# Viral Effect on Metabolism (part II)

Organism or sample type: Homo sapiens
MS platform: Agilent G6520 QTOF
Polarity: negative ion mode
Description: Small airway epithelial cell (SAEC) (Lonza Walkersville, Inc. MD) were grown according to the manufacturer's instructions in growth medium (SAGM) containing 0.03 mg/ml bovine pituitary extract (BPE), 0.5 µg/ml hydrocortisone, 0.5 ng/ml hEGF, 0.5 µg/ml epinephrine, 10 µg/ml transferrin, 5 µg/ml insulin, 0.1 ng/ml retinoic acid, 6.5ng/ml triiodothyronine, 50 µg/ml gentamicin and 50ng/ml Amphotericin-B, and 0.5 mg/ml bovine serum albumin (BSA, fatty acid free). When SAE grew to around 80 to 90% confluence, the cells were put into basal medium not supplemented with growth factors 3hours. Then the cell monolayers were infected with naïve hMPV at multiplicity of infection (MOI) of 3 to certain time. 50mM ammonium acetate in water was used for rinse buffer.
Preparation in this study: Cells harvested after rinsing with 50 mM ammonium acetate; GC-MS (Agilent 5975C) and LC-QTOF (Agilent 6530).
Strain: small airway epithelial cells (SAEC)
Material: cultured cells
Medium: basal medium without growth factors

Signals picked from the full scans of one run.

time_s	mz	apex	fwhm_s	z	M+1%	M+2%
1610	315.255	7.6e3	12	-	-	-
1610	304.172	3.8e3	95	-	-	-
1610	445.291	3.2e3	52	-	-	-
1610	254.023	3.0e3	256	-	-	-
1610	773.469	2.8e3	59	-	-	-
1611	407.282	3.5e4	48	-	-	-
1611	434.298	1.6e4	51	-	-	-
1611	416.270	1.0e4	106	1	34	-
1611	230.990	8.7e3	39	-	-	-
1611	459.311	8.3e3	75	-	-	-
1611	609.355	6.6e3	54	1	44	-
1611	591.337	6.0e3	58	-	-	-
1611	450.314	5.7e3	43	-	-	-
1612	390.255	1.2e4	54	-	-	-
1612	235.184	7.2e3	31	-	-	-
1612	755.458	4.2e3	92	-	-	-
1612	419.275	3.9e3	35	-	-	-
1612	221.031	3.3e3	12	-	-	-
1612	565.326	3.3e3	76	-	-	-
1612	460.307	2.8e3	57	-	-	-
1612	635.364	2.8e3	80	1	54	-
1613	607.384	9.0e3	158	-	-	-
1613	582.371	7.6e3	66	-	-	-
1613	624.407	3.6e3	50	-	-	-
1613	409.281	3.5e3	30	-	-	-
1613	420.264	2.5e3	22	-	-	-
1614	433.297	5.9e4	50	-	-	-
1614	583.347	4.8e3	54	-	-	-
1614	475.304	4.6e3	102	-	-	-
1614	344.992	4.5e3	11	-	-	-
1614	287.225	3.6e3	38	-	-	-
1614	477.327	3.6e3	30	-	-	-
1614	423.278	3.5e3	31	-	-	-
1614	192.071	3.3e3	205	-	-	-
1615	280.985	9.5e3	24	-	-	-
1615	463.299	6.4e3	51	-	-	-
1615	436.282	2.7e3	44	-	-	-
1616	473.285	4.5e3	79	-	-	-
1616	307.161	3.9e3	10	-	-	-
1616	489.297	3.8e3	93	-	-	-
1616	415.279	2.7e3	14	-	-	-
1617	330.986	1.2e4	12	1	11	-
1617	408.283	1.0e4	46	-	-	-
1617	394.977	8.3e3	12	-	-	-
1617	447.277	8.1e3	96	-	-	-
1617	364.239	4.3e3	54	-	-	-
1617	221.033	3.3e3	20	-	-	-
1618	365.229	5.4e3	61	-	-	-
1618	444.974	4.1e3	11	-	-	-
1618	490.309	2.6e3	20	-	-	-
1619	461.296	7.1e3	49	-	-	-
1619	380.978	6.2e3	13	-	-	-
1619	592.334	3.7e3	67	-	-	-
1619	235.046	3.4e3	21	-	-	-
1620	599.379	6.5e3	61	-	-	-
1620	462.291	2.9e3	50	-	-	-
1621	265.151	4.1e5	10	1	14	6
1621	555.204	4.5e3	10	1	37	-
1621	504.236	4.1e3	12	-	-	-
1621	430.975	3.1e3	15	-	-	-
1621	575.278	2.9e3	11	-	-	-
1621	544.967	2.7e3	10	-	-	-
1621	335.190	2.6e3	12	-	-	-
1621	225.078	2.6e3	25	-	-	-
1622	439.115	4.8e3	11	1	32	27
1622	594.963	3.4e3	9	-	-	-
1622	644.959	2.6e3	17	-	-	-
1623	281.251	1.2e4	13	1	20	-
1623	446.283	2.6e3	9	-	-	-
1624	171.104	2.9e3	130	-	-	-
1625	227.204	7.7e3	18	1	20	-
1625	363.222	3.0e3	7	-	-	-
1626	248.975	1.1e5	26	1	4	-
1626	255.235	4.9e4	33	1	19	3
1626	414.255	5.0e3	135	-	-	-
1626	241.219	4.5e3	19	-	-	-
1626	253.219	3.8e3	34	-	-	-
1626	297.156	3.5e3	19	-	-	-
1627	293.182	2.1e5	7	1	16	6
1627	311.171	8.1e3	9	1	23	15
1627	432.265	4.9e3	240	-	-	-
1628	391.251	5.7e3	51	-	-	-
1629	325.186	7.9e3	9	1	30	13
1629	269.249	3.4e3	18	-	-	-
1630	321.212	5.4e4	7	1	19	7
1630	339.201	3.2e3	10	-	-	-
1631	283.266	4.0e4	12	1	20	4
1634	174.061	5.6e3	224	-	-	-
1636	202.055	5.5e3	290	-	-	-
1637	291.104	3.7e3	140	-	-	-
1639	220.067	3.8e3	290	-	-	-
1640	383.122	2.7e3	210	-	-	-
1641	345.004	3.5e3	19	-	-	-
1641	369.103	3.1e3	288	1	31	-
1648	132.999	3.5e3	266	-	-	-
1652	334.145	2.6e3	291	-	-	-
1653	175.045	2.9e5	369	-	-	-
1653	418.252	2.8e3	168	-	-	-
1653	225.077	2.8e3	12	-	-	-
1655	249.025	6.1e3	13	-	-	-
1658	271.081	4.6e3	72	-	-	-
1661	177.044	1.4e4	317	-	-	-
1662	262.076	3.2e3	283	-	-	-
1663	345.006	2.8e3	13	-	-	-
1665	318.150	2.6e3	299	-	-	-
1672	225.080	3.0e3	15	-	-	-
1673	120.034	3.3e3	49	-	-	-
1674	351.095	5.6e3	287	-	-	-
1691	176.046	3.6e4	316	-	-	-
1691	345.002	2.9e3	24	-	-	-
1700	291.102	2.9e3	8	-	-	-
1702	253.072	8.4e3	385	-	-	-
1704	391.244	2.6e3	57	-	-	-
1705	271.082	4.4e3	44	-	-	-
1708	180.994	3.4e3	296	-	-	-
1713	130.995	2.9e3	265	-	-	-
1715	275.107	4.4e3	292	-	-	-
1717	263.043	2.7e3	51	-	-	-
1720	205.055	4.4e3	288	-	-	-
1728	262.075	2.6e3	8	-	-	-
1730	365.110	4.5e3	284	-	-	-
1731	221.032	3.7e3	123	-	-	-
1736	207.071	1.3e5	331	-	-	-
1736	209.070	7.6e3	301	-	-	-
1737	120.036	3.6e3	115	-	-	-
1740	235.045	2.9e3	51	-	-	-
1748	263.043	2.6e3	22	-	-	-
1764	235.045	2.8e3	106	-	-	-
1764	345.000	2.6e3	28	-	-	-
1765	208.073	1.8e4	304	-	-	-
1770	157.124	4.0e3	283	-	-	-
1772	221.031	3.7e3	16	-	-	-
1800	291.103	3.2e3	83	-	-	-
1809	263.043	3.0e3	80	-	-	-
1811	211.065	3.0e3	265	-	-	-
1815	325.021	5.3e3	253	-	-	-
1827	285.100	2.0e4	281	-	-	-
1828	1033.988	6.5e3	257	1	28	-
1828	339.035	3.7e3	244	-	-	-
1836	345.089	2.6e3	262	-	-	-
1837	221.031	3.7e3	110	-	-	-
1838	193.055	1.3e4	290	-	-	-
1849	327.017	2.6e3	190	-	-	-
1851	263.043	2.8e3	22	-	-	-
1855	59.016	7.2e3	294	-	-	-
1857	274.055	3.8e3	229	-	-	-
1860	225.079	4.2e3	217	-	-	-
1866	267.146	2.7e3	138	-	-	-
1869	233.047	9.2e3	251	-	-	-
1871	235.044	2.8e3	27	-	-	-
1873	291.102	2.8e3	59	-	-	-
1878	982.993	1.8e4	209	-	-	-
1878	171.139	3.5e3	284	-	-	-
1879	996.010	6.4e3	211	1	28	-
1879	61.990	4.2e3	247	-	-	-
1879	955.972	3.0e3	217	-	-	-
1880	966.997	1.7e4	219	-	-	-
1880	271.083	4.8e3	144	1	20	-
1880	120.037	4.1e3	119	-	-	-
1880	143.108	2.8e3	182	-	-	-
1881	286.102	4.0e3	245	-	-	-
1882	983.994	3.7e3	180	-	-	-
1883	967.999	3.7e3	198	1	26	-
1887	247.048	1.2e4	237	-	-	-
1890	193.065	1.4e4	5	1	12	-
1890	233.058	9.5e3	5	-	-	-
1890	253.033	9.4e3	5	-	-	-
1890	221.042	3.2e3	5	-	-	-
1891	255.246	1.8e4	5	1	19	-
1891	181.003	3.5e3	5	-	-	-
1891	331.001	3.4e3	5	-	-	-
1891	157.133	2.8e3	5	-	-	-
1892	175.054	2.8e5	5	-	-	-
1892	208.083	1.9e4	5	-	-	-
1892	248.985	1.6e4	5	-	-	-
1892	271.096	5.2e3	5	-	-	-
1892	232.937	4.0e3	5	1	18	-
1892	231.004	3.2e3	5	-	-	-
1892	197.007	3.1e3	5	-	-	-
1892	173.968	2.7e3	5	-	-	-
1893	154.958	1.7e4	5	-	-	-
1893	285.060	1.1e4	5	1	20	11
1893	209.081	7.4e3	5	1	11	-
1893	225.091	4.1e3	5	-	-	-
1893	271.042	3.7e3	5	-	-	-
1896	337.235	2.7e3	88	-	-	-
1901	249.025	8.7e3	13	-	-	-
1912	262.075	2.7e3	132	-	-	-
1914	235.044	2.9e3	41	-	-	-
1916	330.987	3.4e3	192	-	-	-
1916	267.146	2.7e3	105	-	-	-
1943	291.103	2.8e3	57	-	-	-
1949	230.994	3.1e3	10	-	-	-
1951	307.011	2.6e3	27	-	-	-
1960	221.030	4.3e3	198	-	-	-
1966	263.043	3.3e3	108	-	-	-
1979	327.016	2.6e3	159	-	-	-
2046	180.994	2.9e3	12	-	-	-
